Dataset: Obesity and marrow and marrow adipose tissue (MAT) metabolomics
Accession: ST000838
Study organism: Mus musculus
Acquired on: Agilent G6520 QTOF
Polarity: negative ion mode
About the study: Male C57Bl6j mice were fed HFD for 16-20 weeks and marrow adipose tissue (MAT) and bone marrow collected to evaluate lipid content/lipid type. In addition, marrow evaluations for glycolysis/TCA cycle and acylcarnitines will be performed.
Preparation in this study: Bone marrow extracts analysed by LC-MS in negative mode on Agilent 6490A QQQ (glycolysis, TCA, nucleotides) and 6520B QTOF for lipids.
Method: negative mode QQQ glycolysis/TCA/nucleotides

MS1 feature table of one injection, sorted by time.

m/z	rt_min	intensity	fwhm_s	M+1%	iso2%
307.197	2.50	4.1e3	6	-	-
538.269	2.50	3.7e3	7	39	-
485.286	2.50	2.2e3	4	-	-
546.320	2.50	1.8e3	7	-	-
582.246	2.50	1.7e3	4	-	-
522.273	2.50	1.6e3	6	-	-
412.967	2.50	1.6e3	6	-	-
367.229	2.51	5.4e3	6	24	-
446.336	2.51	2.4e3	5	-	-
431.212	2.51	2.0e3	7	-	-
548.384	2.51	2.0e3	6	-	-
472.350	2.51	1.7e3	5	-	-
737.418	2.51	1.6e3	7	-	-
353.211	2.53	6.2e3	6	-	-
309.176	2.53	6.1e3	5	-	-
279.165	2.55	6.2e3	6	17	-
367.108	2.55	5.0e3	12	-	-
637.541	2.55	5.0e3	8	54	-
383.358	2.55	4.2e3	6	-	-
370.897	2.55	3.9e3	6	-	-
536.251	2.55	3.1e3	10	37	-
558.240	2.55	3.1e3	8	-	-
733.385	2.55	2.3e3	8	41	-
409.239	2.55	2.2e3	6	-	-
486.306	2.55	2.2e3	16	-	-
712.553	2.55	2.0e3	6	-	-
475.360	2.55	2.0e3	16	-	-
599.489	2.55	1.9e3	7	58	-
757.387	2.55	1.7e3	9	-	-
609.512	2.56	5.2e3	7	42	-
635.528	2.56	4.8e3	8	47	-
534.242	2.56	4.1e3	8	34	-
792.512	2.56	3.8e3	5	-	-
633.512	2.56	3.5e3	8	47	-
451.386	2.56	2.5e3	6	-	-
510.241	2.56	2.2e3	9	-	-
471.348	2.56	1.8e3	7	-	-
284.272	2.56	1.7e3	9	-	-
569.259	2.58	5.7e3	6	34	-
59.015	2.58	5.2e3	31	-	-
377.344	2.58	4.7e3	8	30	-
250.147	2.58	3.9e3	6	-	-
390.269	2.58	3.7e3	5	-	-
305.218	2.58	3.6e3	5	-	-
438.368	2.58	3.4e3	9	-	-
583.494	2.58	3.2e3	7	-	-
415.337	2.58	2.9e3	7	-	-
417.346	2.58	2.6e3	5	-	-
802.477	2.58	2.1e3	4	-	-
403.350	2.58	2.0e3	6	-	-
389.342	2.60	4.9e3	6	40	-
419.355	2.60	4.2e3	12	33	-
253.085	2.60	3.9e3	6	-	-
331.122	2.60	3.7e3	6	21	-
383.144	2.60	2.4e3	6	-	-
812.520	2.60	2.1e3	7	47	-
303.208	2.60	1.9e3	4	-	-
388.254	2.61	4.9e3	7	33	-
431.355	2.61	4.2e3	7	42	-
161.028	2.61	3.9e3	4	-	-
387.326	2.61	3.0e3	7	-	-
382.957	2.61	2.8e3	5	-	-
384.956	2.61	2.2e3	5	-	-
171.006	2.61	1.5e3	15	-	-
555.245	2.63	5.3e3	7	-	-
568.274	2.63	3.3e3	8	-	-
301.113	2.63	2.7e3	6	-	-
369.130	2.63	2.6e3	6	-	-
385.313	2.63	1.6e3	5	-	-
591.444	2.63	1.6e3	6	-	-
909.554	2.65	6.9e3	9	61	-
911.568	2.65	6.5e3	9	54	-
386.240	2.65	6.5e3	7	-	-
491.291	2.65	5.0e3	6	45	-
449.370	2.65	3.7e3	11	-	-
275.169	2.65	3.3e3	7	-	-
362.239	2.65	3.2e3	7	-	-
459.360	2.65	2.3e3	9	-	-
448.366	2.65	1.7e3	5	-	-
553.451	2.66	3.0e3	9	-	-
493.307	2.66	2.5e3	8	-	-
335.298	2.68	6.1e3	7	28	-
427.379	2.68	5.0e3	10	-	-
541.229	2.68	1.9e3	7	-	-
881.522	2.70	5.3e3	9	53	-
407.355	2.70	4.8e3	9	35	-
871.543	2.70	4.0e3	10	50	-
323.294	2.70	3.1e3	7	-	-
239.077	2.70	1.8e3	19	-	-
248.904	2.71	6.4e3	6	-	-
413.369	2.71	4.8e3	9	-	-
395.352	2.71	4.4e3	6	-	-
323.171	2.71	4.1e3	9	-	-
527.434	2.71	3.8e3	7	41	-
316.119	2.71	3.5e3	19	-	-
351.166	2.71	2.5e3	4	-	-
408.354	2.71	1.9e3	8	-	-
298.281	2.73	4.4e3	7	-	-
383.350	2.73	2.8e3	8	-	-
539.352	2.73	1.8e3	10	-	-
259.030	2.75	6.7e3	8	-	-
477.368	2.75	3.9e3	7	35	-
569.445	2.75	1.6e3	9	-	-
379.255	2.76	6.6e3	9	-	-
365.223	2.76	5.1e3	8	32	-
309.157	2.76	4.8e3	9	-	-
168.991	2.76	4.7e3	12	-	-
507.306	2.76	3.7e3	8	47	-
847.542	2.76	3.3e3	10	57	-
425.202	2.76	2.9e3	8	-	-
149.098	2.76	1.9e3	6	-	-
196.075	2.76	1.6e3	13	-	-
463.331	2.78	5.7e3	10	-	-
475.352	2.78	2.7e3	8	-	-
410.167	2.78	2.0e3	6	-	-
537.331	2.78	1.8e3	13	-	-
171.104	2.78	1.8e3	8	-	-
899.539	2.78	1.8e3	10	57	-
480.315	2.78	1.7e3	4	-	-
499.399	2.78	1.6e3	9	-	-
495.287	2.80	3.7e3	13	-	-
291.043	2.80	3.4e3	4	-	-
831.508	2.80	2.9e3	9	-	-
406.136	2.80	2.4e3	7	-	-
399.343	2.80	2.3e3	4	-	-
493.317	2.80	2.3e3	7	-	-
821.537	2.80	2.2e3	5	-	-
525.322	2.80	1.6e3	7	-	-
341.217	2.81	6.2e3	10	-	-
423.188	2.81	4.5e3	7	32	-
873.527	2.81	3.0e3	9	-	-
385.334	2.81	2.6e3	11	-	-
119.035	2.81	2.2e3	17	-	-
849.551	2.81	1.9e3	9	-	-
585.487	2.81	1.8e3	4	-	-
473.350	2.83	6.4e3	8	34	-
742.543	2.83	2.0e3	13	64	-
307.034	2.83	1.9e3	6	-	-
750.549	2.85	2.7e3	12	52	-
269.021	2.85	2.5e3	4	-	-
538.353	2.85	2.4e3	10	-	-
337.209	2.85	2.4e3	10	-	-
583.467	2.85	2.3e3	5	-	-
523.311	2.85	2.2e3	9	-	-
877.546	2.85	2.1e3	9	56	-
781.490	2.85	1.9e3	7	-	-
511.306	2.86	4.6e3	8	-	-
133.067	2.86	3.5e3	7	-	-
792.536	2.86	2.3e3	62	-	-
431.311	2.86	1.9e3	6	-	-
766.542	2.86	1.8e3	13	-	-
820.564	2.86	1.6e3	16	-	-
491.315	2.86	1.6e3	8	-	-
748.532	2.86	1.6e3	15	-	-
375.225	2.88	6.9e3	9	32	-
421.062	2.88	5.1e3	6	-	-
425.122	2.88	3.5e3	9	-	-
624.266	2.88	3.3e3	8	-	-
735.329	2.88	3.0e3	6	-	-
372.310	2.88	3.0e3	9	-	-
512.328	2.88	2.3e3	7	-	-
759.325	2.88	1.9e3	5	-	-
416.333	2.88	1.7e3	6	-	-
335.224	2.88	1.6e3	5	-	-
275.034	2.88	1.6e3	7	-	-
557.456	2.88	1.6e3	5	-	-
737.342	2.90	6.9e3	4	42	-
352.226	2.90	5.2e3	8	-	-
739.358	2.90	4.7e3	5	42	-
427.133	2.90	4.2e3	5	-	-
360.105	2.90	2.3e3	7	-	-
536.337	2.90	1.7e3	8	-	-
222.940	2.91	6.6e3	5	-	-
455.375	2.91	4.5e3	7	-	-
212.005	2.91	3.9e3	4	-	-
626.281	2.91	3.7e3	8	-	-
531.288	2.91	3.2e3	5	-	-
342.267	2.91	3.1e3	6	-	-
457.285	2.91	2.9e3	10	-	-
499.317	2.91	1.6e3	5	-	-
417.289	2.93	5.5e3	7	37	-
266.891	2.93	5.1e3	6	-	-
207.140	2.93	4.7e3	10	-	-
264.893	2.93	4.4e3	5	-	-
349.209	2.93	3.2e3	8	-	-
347.261	2.93	2.8e3	5	-	-
481.313	2.93	2.0e3	9	-	-
447.137	2.93	1.8e3	6	-	-
409.303	2.93	1.7e3	6	-	-
132.093	2.94	2.4e3	37	-	-
379.214	2.94	1.7e3	4	-	-
219.001	2.96	6.6e3	5	-	-
444.113	2.96	5.6e3	7	-	-
397.006	2.96	5.4e3	5	-	-
391.273	2.96	5.1e3	6	26	-
506.094	2.96	4.8e3	5	-	-
536.131	2.96	2.7e3	6	-	-
450.094	2.96	2.6e3	5	-	-
413.207	2.96	2.5e3	7	-	-
453.359	2.96	2.1e3	8	-	-
